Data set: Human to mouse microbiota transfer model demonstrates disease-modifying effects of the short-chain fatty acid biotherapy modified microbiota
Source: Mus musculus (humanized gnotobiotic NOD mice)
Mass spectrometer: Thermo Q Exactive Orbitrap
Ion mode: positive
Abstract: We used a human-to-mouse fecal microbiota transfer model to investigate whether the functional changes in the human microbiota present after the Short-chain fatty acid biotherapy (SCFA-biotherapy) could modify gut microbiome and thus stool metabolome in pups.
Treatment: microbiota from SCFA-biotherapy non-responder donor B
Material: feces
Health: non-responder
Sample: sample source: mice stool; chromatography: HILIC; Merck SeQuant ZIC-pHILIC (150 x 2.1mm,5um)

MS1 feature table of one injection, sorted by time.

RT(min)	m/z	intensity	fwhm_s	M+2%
13.23	381.1865	1.3e6	25	-
13.24	244.1185	2.0e6	26	-
13.27	336.1291	1.9e6	22	-
13.29	190.1192	3.4e6	15	-
13.29	301.1034	2.4e6	24	-
13.29	233.0638	1.4e6	17	-
13.29	376.1224	1.3e6	21	-
13.29	187.0604	1.2e6	24	-
13.30	362.1439	4.3e6	21	-
13.30	357.1414	2.6e6	47	-
13.30	262.0924	1.5e6	26	-
13.30	413.0721	1.1e6	20	-
13.32	187.0720	1.5e6	40	-
13.32	247.1125	1.2e6	17	-
13.32	246.1342	1.2e6	36	-
13.33	267.1348	5.6e6	18	-
13.33	380.1821	3.6e6	22	-
13.33	464.2538	1.8e6	31	-
13.33	217.1553	1.5e6	26	-
13.35	176.1121	1.1e6	6	-
13.38	192.1237	5.4e6	23	-
13.38	428.1421	3.9e6	21	-
13.38	256.0934	3.4e6	26	-
13.38	319.1509	3.1e6	23	-
13.38	194.1030	3.0e6	26	-
13.38	310.1145	3.0e6	22	-
13.38	246.1817	2.2e6	16	-
13.38	374.2400	2.1e6	15	-
13.38	323.0705	1.3e6	11	-
13.39	285.1573	1.9e6	14	-
13.39	281.1118	1.5e6	36	-
13.39	253.1552	1.5e6	23	-
13.39	355.1867	1.2e6	37	-
13.41	351.1296	1.6e6	19	-
13.41	318.0816	1.4e6	25	-
13.41	332.0959	1.3e6	25	-
13.41	278.1429	1.2e6	23	-
13.41	329.1471	1.2e6	25	-
13.42	451.1933	1.4e6	19	-
13.42	463.2040	1.2e6	26	-
